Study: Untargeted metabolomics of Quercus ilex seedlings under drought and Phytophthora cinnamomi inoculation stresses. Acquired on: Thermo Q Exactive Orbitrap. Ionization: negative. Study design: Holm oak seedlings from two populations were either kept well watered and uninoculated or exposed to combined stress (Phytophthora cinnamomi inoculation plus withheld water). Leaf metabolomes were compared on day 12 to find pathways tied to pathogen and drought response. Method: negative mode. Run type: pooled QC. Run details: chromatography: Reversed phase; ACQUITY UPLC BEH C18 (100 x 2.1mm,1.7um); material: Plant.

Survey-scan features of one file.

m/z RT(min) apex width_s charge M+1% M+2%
680.603 2.83 8.5e5 6 1 17 -
661.117 2.83 7.6e5 11 - - -
100.934 2.84 2.5e6 2 - - -
96.960 2.84 1.7e6 2 - - -
113.989 2.84 6.4e6 3 - - -
691.107 2.85 3.4e6 11 1 31 -
680.101 2.85 1.3e6 8 - - -
390.104 2.85 7.7e5 5 1 21 -
295.103 2.86 5.8e6 7 1 15 3
173.082 2.86 3.4e6 10 1 9 -
393.080 2.86 8.6e5 6 1 13 -
483.078 2.86 1.1e6 5 1 25 -
603.065 2.87 9.0e5 18 - - -
100.934 2.88 2.4e6 1 - - -
78.959 2.88 4.8e6 5 - - -
602.062 2.89 3.2e6 19 2 68 -
279.108 2.89 2.1e6 12 - - -
536.070 2.91 8.0e6 5 2 57 -
113.989 2.93 6.4e6 4 - - -
309.119 2.93 9.8e5 11 - - -
78.959 2.95 5.1e6 3 - - -
315.072 2.95 2.7e6 11 1 14 -
439.049 2.99 1.4e6 9 1 18 -
423.034 3.01 1.8e6 10 1 18 -
100.934 3.01 2.4e6 2 - - -
112.982 3.02 2.3e6 9 - - -
78.959 3.03 4.8e6 2 - - -
113.989 3.05 6.1e6 2 - - -
117.056 3.06 7.5e5 9 - - -
89.024 3.07 1.2e6 8 - - -
451.146 3.07 6.9e6 11 1 19 4
78.959 3.08 5.1e6 11 - - -
503.118 3.08 1.9e6 10 1 21 -
248.960 3.08 7.9e5 20 - - -
314.905 3.08 8.8e5 21 - - -
100.934 3.10 2.4e6 5 - - -
147.066 3.13 4.9e6 9 1 7 -
100.934 3.13 2.4e6 2 - - -
232.944 3.13 1.0e6 33 - - -
439.049 3.19 8.9e5 6 - - -
746.094 3.20 3.0e6 4 2 77 -
325.056 3.20 7.6e6 5 1 16 3
591.157 3.20 2.5e6 4 1 26 5
423.034 3.20 1.1e6 6 1 18 -
100.934 3.21 2.7e6 5 - - -
174.956 3.21 1.8e6 94 - - -
633.073 3.21 2.4e6 4 1 31 10
316.033 3.21 1.5e6 4 2 32 -
113.989 3.23 6.6e6 2 - - -
112.990 3.23 1.9e6 15 - - -
96.960 3.23 1.5e6 16 - - -
96.972 3.23 7.5e5 3 - - -
527.065 3.25 4.2e6 3 2 58 -
100.934 3.25 2.4e6 3 - - -
78.959 3.26 4.4e6 3 - - -
198.077 3.26 2.6e6 5 1 10 -
735.054 3.26 1.3e6 3 1 29 -
697.056 3.27 1.0e6 3 2 75 -
735.555 3.28 8.6e5 4 1 18 -
309.119 3.29 3.6e6 4 1 14 -
156.067 3.29 2.2e6 12 1 10 -
123.045 3.29 8.0e5 9 - - -
680.101 3.30 2.2e6 4 2 74 -
550.031 3.31 1.4e6 3 2 60 -
221.947 3.32 7.7e5 62 - - -
100.934 3.33 2.5e6 19 - - -
782.060 3.33 1.5e6 2 2 78 -
399.151 3.33 7.8e5 4 1 18 -
78.959 3.33 3.7e6 3 - - -
754.091 3.34 7.9e5 4 2 77 -
610.060 3.35 4.9e6 2 2 63 -
318.098 3.35 9.1e5 3 1 19 -
463.109 3.36 8.1e5 3 1 17 -
393.050 3.36 4.5e6 3 1 16 4
611.066 3.37 2.3e6 4 2 76 -
671.097 3.38 1.2e6 3 2 67 -
323.135 3.39 3.4e6 4 1 15 6
401.109 3.39 2.2e6 3 1 20 -
487.110 3.40 2.8e6 2 1 23 -
218.103 3.40 2.2e6 6 1 11 -
881.046 3.40 1.0e6 3 1 41 13
897.189 3.40 7.7e5 4 1 48 17
391.031 3.40 8.0e6 3 2 39 -
483.078 3.41 2.8e6 3 1 23 -
830.097 3.41 1.4e6 4 2 82 -
117.056 3.42 8.0e6 4 1 7 -
514.540 3.42 9.6e5 3 - - -
469.005 3.43 5.5e6 4 1 25 5
576.127 3.43 4.6e6 3 2 66 -
748.110 3.43 3.0e6 2 2 82 -
497.130 3.43 2.0e6 3 1 28 -
335.135 3.43 1.6e6 3 1 16 -
299.077 3.43 8.5e5 5 1 15 -
405.050 3.44 4.6e6 3 1 16 4
928.108 3.44 7.8e5 3 2 76 -
475.034 3.44 2.2e6 4 2 49 -
112.982 3.44 2.1e6 3 - - -
536.070 3.45 1.9e6 2 2 63 -
533.070 3.45 1.0e6 3 1 21 -
610.060 3.45 1.9e6 3 2 57 -
